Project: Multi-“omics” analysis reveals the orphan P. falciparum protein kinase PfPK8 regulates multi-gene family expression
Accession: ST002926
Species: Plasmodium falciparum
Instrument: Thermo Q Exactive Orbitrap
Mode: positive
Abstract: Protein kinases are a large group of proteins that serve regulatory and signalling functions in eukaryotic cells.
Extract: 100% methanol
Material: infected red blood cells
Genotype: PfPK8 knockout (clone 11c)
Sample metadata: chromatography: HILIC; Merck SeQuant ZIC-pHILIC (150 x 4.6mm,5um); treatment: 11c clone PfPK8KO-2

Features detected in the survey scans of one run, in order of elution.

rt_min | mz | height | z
0.12 | 340.294 | 2.1e5 | -
0.25 | 724.569 | 1.4e5 | -
0.25 | 340.327 | 1.2e5 | -
0.53 | 340.191 | 1.0e5 | -
0.55 | 340.224 | 2.8e5 | -
0.68 | 340.216 | 4.0e5 | 2
0.71 | 340.203 | 1.5e5 | -
0.83 | 100.112 | 1.2e5 | -
0.86 | 340.225 | 2.6e5 | -
0.86 | 453.290 | 1.1e5 | -
0.93 | 526.373 | 1.3e5 | -
0.96 | 100.112 | 1.1e5 | -
1.06 | 413.791 | 1.1e5 | -
1.21 | 100.112 | 1.4e5 | -
1.34 | 413.791 | 1.2e5 | -
1.54 | 340.205 | 2.1e5 | -
1.60 | 340.315 | 2.1e5 | -
1.64 | 340.294 | 2.0e5 | -
1.79 | 100.112 | 1.2e5 | -
1.89 | 97.065 | 1.3e5 | -
2.02 | 130.966 | 4.1e5 | -
2.02 | 130.050 | 2.7e5 | -
2.02 | 340.315 | 2.4e5 | -
2.02 | 132.965 | 1.7e5 | -
2.02 | 206.139 | 1.5e5 | -
2.02 | 161.081 | 1.3e5 | -
2.02 | 131.070 | 1.1e5 | -
2.08 | 340.225 | 2.4e5 | -
2.25 | 100.112 | 1.2e5 | -
2.51 | 340.303 | 3.7e5 | 2
2.51 | 340.225 | 2.7e5 | -
2.53 | 340.203 | 1.8e5 | 2
2.53 | 163.075 | 1.3e5 | -
2.75 | 453.411 | 1.6e5 | 1
2.76 | 340.717 | 1.7e5 | -
2.81 | 452.359 | 1.1e5 | -
2.86 | 340.203 | 1.5e5 | 2
2.88 | 340.216 | 4.3e5 | -
2.88 | 340.315 | 2.5e5 | 2
2.88 | 343.306 | 1.5e5 | -
2.88 | 472.376 | 1.1e5 | -
3.04 | 331.254 | 5.6e5 | -
3.04 | 100.112 | 1.4e5 | -
3.13 | 340.294 | 2.2e5 | -
3.13 | 453.276 | 1.9e5 | -
3.16 | 100.112 | 1.0e5 | -
3.21 | 97.065 | 1.3e5 | -
3.23 | 270.728 | 1.6e5 | -
3.23 | 133.086 | 1.4e5 | -
3.26 | 101.071 | 3.5e5 | -
3.26 | 374.236 | 1.1e5 | -
3.42 | 340.303 | 2.7e5 | -
3.44 | 340.315 | 2.2e5 | -
3.44 | 453.428 | 1.1e5 | -
3.50 | 151.096 | 2.4e5 | -
3.50 | 88.062 | 2.0e5 | -
3.50 | 976.755 | 1.1e5 | -
3.52 | 85.172 | 2.6e5 | -
3.52 | 87.839 | 2.2e5 | -
3.52 | 1053.790 | 1.9e5 | -
3.52 | 1016.785 | 1.5e5 | 1
3.52 | 88.174 | 1.5e5 | -
3.52 | 1059.838 | 1.5e5 | 1
3.52 | 1018.799 | 1.4e5 | -
3.52 | 87.614 | 1.3e5 | -
3.52 | 815.696 | 1.2e5 | 1
3.52 | 1050.771 | 1.2e5 | -
3.52 | 1080.817 | 1.1e5 | -
3.54 | 526.373 | 1.2e5 | -
3.55 | 85.284 | 2.9e5 | -
3.57 | 90.282 | 1.4e5 | -
3.58 | 87.951 | 3.9e5 | -
3.60 | 804.571 | 2.6e5 | -
3.60 | 823.545 | 2.3e5 | -
3.60 | 550.490 | 1.8e5 | -
3.60 | 87.391 | 1.7e5 | -
3.60 | 796.521 | 1.4e5 | -
3.62 | 781.578 | 8.8e5 | 1
3.62 | 797.531 | 7.0e5 | -
3.62 | 769.499 | 3.9e5 | -
3.62 | 754.549 | 2.2e5 | -
3.62 | 654.556 | 2.1e5 | -
3.62 | 652.539 | 2.1e5 | -
3.62 | 191.638 | 1.1e5 | -
3.63 | 88.175 | 6.6e5 | -
3.63 | 589.518 | 4.6e5 | -
3.63 | 90.506 | 4.3e5 | -
3.63 | 88.287 | 3.9e5 | -
3.63 | 85.060 | 3.3e5 | -
3.63 | 88.399 | 1.9e5 | -
3.63 | 767.487 | 1.2e5 | -
3.65 | 625.517 | 1.2e6 | 1
3.65 | 87.840 | 1.1e6 | -
3.65 | 597.485 | 8.2e5 | 1
3.65 | 745.500 | 7.3e5 | 1
3.65 | 85.284 | 6.8e5 | -
3.65 | 591.534 | 6.4e5 | -
3.65 | 87.951 | 5.3e5 | -
3.65 | 87.727 | 4.1e5 | -
3.65 | 623.503 | 3.7e5 | -
3.65 | 736.512 | 3.1e5 | -
3.65 | 795.517 | 2.5e5 | -
3.65 | 90.730 | 2.4e5 | -
3.65 | 580.529 | 2.3e5 | -
3.65 | 90.618 | 2.1e5 | -
3.66 | 779.563 | 9.8e5 | -
3.66 | 87.616 | 9.2e5 | -
3.66 | 802.559 | 6.2e5 | -
3.66 | 629.547 | 3.3e5 | -
3.66 | 801.549 | 3.1e5 | -
3.66 | 828.573 | 2.6e5 | -
3.66 | 928.590 | 2.3e5 | -
3.66 | 85.396 | 2.1e5 | -
3.66 | 825.560 | 2.1e5 | -
3.66 | 87.503 | 1.5e5 | -
3.68 | 627.531 | 8.1e5 | -
3.68 | 798.532 | 5.7e5 | 1
3.68 | 563.503 | 4.9e5 | -
3.68 | 651.534 | 3.2e5 | -
3.68 | 792.419 | 2.5e5 | -
3.68 | 721.500 | 2.4e5 | -
3.69 | 579.525 | 9.2e5 | -
3.69 | 819.590 | 4.5e5 | -
3.69 | 87.392 | 4.3e5 | -
3.69 | 834.526 | 3.5e5 | -
3.69 | 690.506 | 2.2e5 | -
3.69 | 587.503 | 2.1e5 | -
3.69 | 790.405 | 2.0e5 | -
3.69 | 797.598 | 1.9e5 | -
3.69 | 1018.799 | 1.3e5 | -
3.71 | 800.545 | 5.0e5 | -
3.71 | 826.556 | 4.1e5 | -
3.71 | 803.561 | 3.6e5 | -
3.71 | 1206.316 | 3.1e5 | -
3.71 | 868.591 | 2.3e5 | -
3.71 | 735.512 | 1.5e5 | -
3.72 | 753.547 | 6.3e5 | -
3.72 | 808.512 | 5.7e5 | 1
3.72 | 549.487 | 5.6e5 | -
3.72 | 905.591 | 5.2e5 | 1
3.72 | 92.949 | 1.3e5 | -
3.74 | 760.512 | 1.2e6 | -
3.74 | 1028.787 | 1.1e6 | -
3.74 | 902.574 | 8.6e5 | 1
3.74 | 1031.807 | 8.6e5 | -
3.74 | 1056.817 | 6.5e5 | -
3.74 | 1058.831 | 6.0e5 | 1
3.74 | 90.282 | 5.2e5 | -
3.74 | 1054.798 | 5.1e5 | 1
3.74 | 628.535 | 4.8e5 | -
3.74 | 653.548 | 4.2e5 | -
3.74 | 607.557 | 4.0e5 | -
3.74 | 592.536 | 3.6e5 | -
3.74 | 835.530 | 3.5e5 | -
3.74 | 177.127 | 3.1e5 | -
3.74 | 824.544 | 3.0e5 | -
3.74 | 90.058 | 1.5e5 | -
3.75 | 930.605 | 7.8e5 | 1
3.75 | 894.185 | 6.8e5 | -
3.75 | 999.291 | 4.6e5 | 1
3.75 | 674.127 | 4.0e5 | -
3.75 | 861.547 | 1.5e5 | -
3.77 | 1032.816 | 9.2e5 | 1
3.77 | 1026.772 | 6.4e5 | 1
3.77 | 876.558 | 6.0e5 | 1
3.77 | 92.691 | 4.8e5 | -
3.77 | 1052.785 | 4.1e5 | -
3.77 | 987.251 | 4.0e5 | -
3.77 | 1210.810 | 3.9e5 | 1
3.77 | 1072.310 | 3.6e5 | -
3.77 | 87.951 | 3.3e5 | -
3.77 | 88.175 | 3.2e5 | -
3.77 | 87.392 | 3.2e5 | -
3.77 | 850.546 | 2.9e5 | -
3.77 | 101.137 | 1.5e5 | -
3.77 | 93.173 | 1.1e5 | -
3.79 | 850.264 | 1.2e6 | -
3.79 | 1194.816 | 9.4e5 | 1
3.79 | 1002.770 | 9.4e5 | 1
3.79 | 656.524 | 9.4e5 | -
3.79 | 777.245 | 8.4e5 | -
3.79 | 747.148 | 8.3e5 | -
3.79 | 1029.790 | 7.9e5 | -
3.79 | 852.559 | 7.0e5 | 1
3.79 | 925.276 | 6.8e5 | 1
3.79 | 896.185 | 6.4e5 | -
3.79 | 748.145 | 6.4e5 | -
3.79 | 852.254 | 5.7e5 | -
3.79 | 863.562 | 5.6e5 | -
3.79 | 969.204 | 5.3e5 | 1
3.79 | 623.548 | 5.1e5 | -
3.79 | 761.518 | 4.7e5 | -
3.79 | 790.248 | 4.6e5 | -
3.79 | 864.265 | 4.5e5 | -
3.79 | 1000.754 | 4.2e5 | 1
3.79 | 595.527 | 3.7e5 | -
3.79 | 92.802 | 2.6e5 | -
3.79 | 644.208 | 2.1e5 | -
3.80 | 820.166 | 7.8e5 | -
3.80 | 821.166 | 6.8e5 | -
3.80 | 716.230 | 6.4e5 | 1
3.80 | 865.578 | 6.2e5 | 1
3.80 | 673.130 | 4.5e5 | -
3.80 | 607.512 | 2.2e5 | -
3.82 | 746.148 | 7.8e5 | -
3.82 | 596.526 | 5.9e5 | -
3.82 | 617.159 | 4.1e5 | -
3.82 | 322.077 | 3.6e5 | -
3.82 | 674.571 | 3.3e5 | -
3.83 | 848.274 | 1.2e6 | -
3.83 | 904.588 | 1.2e6 | -
3.83 | 628.211 | 1.2e6 | -
3.83 | 822.165 | 8.7e5 | -
3.83 | 682.538 | 8.6e5 | -
3.83 | 552.159 | 7.7e5 | -
3.83 | 642.210 | 7.4e5 | -
3.83 | 337.274 | 7.2e5 | -
3.83 | 685.559 | 6.9e5 | -
3.83 | 299.062 | 6.5e5 | -
3.83 | 704.219 | 5.4e5 | -
3.83 | 778.240 | 5.3e5 | -
3.83 | 595.138 | 5.0e5 | -
3.83 | 617.513 | 4.7e5 | -
3.83 | 648.555 | 4.5e5 | -
3.83 | 1074.303 | 4.4e5 | -
3.83 | 646.540 | 4.2e5 | -
3.83 | 782.496 | 3.2e5 | -
3.83 | 897.186 | 2.8e5 | -
3.85 | 598.540 | 1.2e6 | 1
3.85 | 630.510 | 1.1e6 | 1
3.85 | 663.453 | 1.1e6 | 1
3.85 | 568.192 | 1.1e6 | -
3.85 | 680.472 | 1.0e6 | -
3.85 | 681.480 | 1.0e6 | -
3.85 | 924.280 | 9.3e5 | -
3.85 | 582.508 | 7.1e5 | -
3.85 | 851.258 | 7.0e5 | -
3.85 | 622.540 | 6.8e5 | -
3.85 | 1207.312 | 6.6e5 | -
3.85 | 923.288 | 6.3e5 | -
3.85 | 922.287 | 6.2e5 | -
3.85 | 998.293 | 5.4e5 | -
3.85 | 523.115 | 5.2e5 | -
3.85 | 620.526 | 5.2e5 | -
3.85 | 89.841 | 4.5e5 | -
3.85 | 100.915 | 1.9e5 | -
3.87 | 896.767 | 6.7e5 | -
3.87 | 870.753 | 6.0e5 | -
3.87 | 895.186 | 5.1e5 | -
3.87 | 1233.085 | 4.8e5 | -
3.88 | 1054.296 | 1.0e6 | -
3.88 | 281.052 | 9.6e5 | -
3.88 | 872.768 | 8.8e5 | -
3.88 | 479.178 | 7.9e5 | -
3.88 | 849.269 | 6.4e5 | -
3.88 | 570.190 | 5.6e5 | -
3.88 | 1134.291 | 5.5e5 | -
3.88 | 538.519 | 5.5e5 | -
3.88 | 884.610 | 5.0e5 | -
3.88 | 89.954 | 4.2e5 | -
3.90 | 513.318 | 8.6e5 | -
3.90 | 898.783 | 8.1e5 | -
3.90 | 648.629 | 8.0e5 | 1
3.90 | 1206.314 | 7.4e5 | -
3.90 | 615.570 | 7.0e5 | -
3.90 | 627.176 | 6.5e5 | -
3.90 | 874.784 | 6.3e5 | -
3.90 | 87.287 | 6.2e5 | -
3.90 | 445.120 | 5.7e5 | -
3.90 | 237.080 | 2.8e5 | -
3.90 | 388.305 | 2.4e5 | -
3.91 | 554.193 | 8.6e5 | -
3.91 | 374.290 | 4.9e5 | -
3.91 | 301.237 | 3.2e5 | -
3.93 | 494.173 | 8.1e5 | -
3.93 | 1129.314 | 7.8e5 | -
3.93 | 448.100 | 6.5e5 | -
3.93 | 1128.312 | 6.4e5 | -
3.93 | 268.191 | 5.6e5 | -
3.93 | 569.193 | 3.4e5 | -
3.94 | 299.258 | 1.1e6 | -
3.94 | 89.954 | 9.5e5 | -
3.94 | 87.063 | 9.4e5 | -
3.94 | 1204.318 | 8.8e5 | 1
3.94 | 542.141 | 4.1e5 | -
3.94 | 389.112 | 4.0e5 | -
3.94 | 92.733 | 2.7e5 | -
3.94 | 89.730 | 2.3e5 | -
3.96 | 87.735 | 1.2e6 | -
3.96 | 804.553 | 9.1e5 | -
3.96 | 346.258 | 8.6e5 | -
3.96 | 485.288 | 6.9e5 | -
3.96 | 372.102 | 4.3e5 | -
3.96 | 189.892 | 3.2e5 | -
3.97 | 447.099 | 1.2e6 | -
3.97 | 287.221 | 7.3e5 | -
3.97 | 360.274 | 4.1e5 | -
3.97 | 89.618 | 3.9e5 | -
3.97 | 90.178 | 3.6e5 | -
3.99 | 271.227 | 1.0e6 | -
4.00 | 90.066 | 8.3e5 | -
4.00 | 681.522 | 4.4e5 | -
4.00 | 86.839 | 3.0e5 | -
4.02 | 798.597 | 1.1e6 | -
4.02 | 273.206 | 9.7e5 | -
4.02 | 778.539 | 9.0e5 | -
4.03 | 332.243 | 9.0e5 | -
4.03 | 86.728 | 8.2e5 | -
4.03 | 276.727 | 7.2e5 | -
4.03 | 830.566 | 6.6e5 | -
4.03 | 759.644 | 4.7e5 | -
4.05 | 184.074 | 6.4e5 | -
4.05 | 85.842 | 3.2e5 | -
4.08 | 318.227 | 1.3e6 | -
4.08 | 752.562 | 8.7e5 | -
4.08 | 189.640 | 3.1e5 | -
4.09 | 839.630 | 7.2e5 | -
4.11 | 814.624 | 1.2e6 | -
4.11 | 760.360 | 9.8e5 | -
4.13 | 304.211 | 1.1e6 | -
4.13 | 245.174 | 1.1e6 | -
4.13 | 758.716 | 1.1e6 | -
4.14 | 87.846 | 4.4e5 | -
4.14 | 632.527 | 3.9e5 | -
4.17 | 690.506 | 1.2e6 | -
4.17 | 692.521 | 1.1e6 | -
4.17 | 708.545 | 9.2e5 | -
4.19 | 231.159 | 1.2e6 | -
4.20 | 290.196 | 9.4e5 | -
4.20 | 756.625 | 4.7e5 | -
4.20 | 268.190 | 4.3e5 | -
4.20 | 224.063 | 3.9e5 | -
4.20 | 400.305 | 3.9e5 | -
4.20 | 792.631 | 3.8e5 | -
4.20 | 271.190 | 3.4e5 | -
4.22 | 86.066 | 9.4e5 | -
4.22 | 298.274 | 8.3e5 | -
4.22 | 714.199 | 4.7e5 | -
4.22 | 215.164 | 4.1e5 | -
4.22 | 190.394 | 3.5e5 | -
4.23 | 614.390 | 1.1e6 | -
4.23 | 124.087 | 4.1e5 | -
4.23 | 288.217 | 3.2e5 | -
4.25 | 279.159 | 1.1e6 | -
4.25 | 660.973 | 9.7e5 | -
4.25 | 1128.315 | 7.4e5 | -
4.25 | 777.617 | 4.2e5 | -
4.26 | 640.223 | 9.1e5 | -
4.26 | 626.730 | 8.7e5 | -
4.26 | 609.888 | 8.7e5 | -
4.26 | 87.287 | 6.9e5 | -
4.29 | 690.552 | 1.2e6 | -
4.29 | 620.393 | 1.1e6 | -
4.29 | 685.989 | 1.0e6 | -
4.29 | 223.096 | 2.6e5 | -
4.31 | 646.299 | 1.2e6 | -
4.31 | 719.898 | 1.2e6 | -
4.31 | 618.992 | 1.2e6 | -
4.31 | 642.531 | 9.0e5 | -
4.31 | 434.244 | 7.9e5 | -
4.32 | 614.490 | 1.2e6 | -
4.32 | 675.426 | 1.1e6 | -
4.32 | 741.590 | 1.0e6 | -
4.32 | 681.054 | 6.4e5 | -
4.32 | 611.543 | 3.6e5 | -
4.34 | 690.769 | 1.2e6 | -
4.34 | 656.639 | 1.1e6 | -
4.34 | 276.180 | 9.0e5 | -
4.34 | 798.601 | 7.1e5 | -
4.35 | 627.063 | 1.2e6 | -
4.35 | 658.918 | 1.2e6 | -
4.35 | 680.930 | 1.1e6 | -
4.35 | 619.193 | 8.2e5 | -
4.35 | 714.075 | 7.3e5 | -
4.35 | 642.406 | 7.3e5 | -
4.35 | 691.935 | 5.8e5 | -
4.37 | 690.322 | 1.1e6 | 3
4.37 | 705.583 | 1.1e6 | 1
4.37 | 729.904 | 9.1e5 | -
4.37 | 619.093 | 8.3e5 | -
4.37 | 86.066 | 8.2e5 | -
4.37 | 577.518 | 7.0e5 | -
4.37 | 628.214 | 3.4e5 | -
4.39 | 671.314 | 1.2e6 | -
4.39 | 622.061 | 1.2e6 | -
4.39 | 769.105 | 1.1e6 | -
4.39 | 681.097 | 1.1e6 | -
4.39 | 648.410 | 9.8e5 | -
4.40 | 747.220 | 1.2e6 | -
4.40 | 676.028 | 1.2e6 | -
4.40 | 646.743 | 1.1e6 | -
4.40 | 724.899 | 1.0e6 | -
4.40 | 705.110 | 9.9e5 | 3
4.40 | 714.781 | 9.8e5 | -
4.40 | 631.509 | 7.6e5 | -
4.40 | 703.192 | 6.9e5 | -
4.42 | 700.106 | 1.1e6 | -
4.42 | 87.621 | 9.4e5 | -
4.42 | 695.772 | 9.1e5 | -
4.42 | 719.781 | 8.4e5 | -
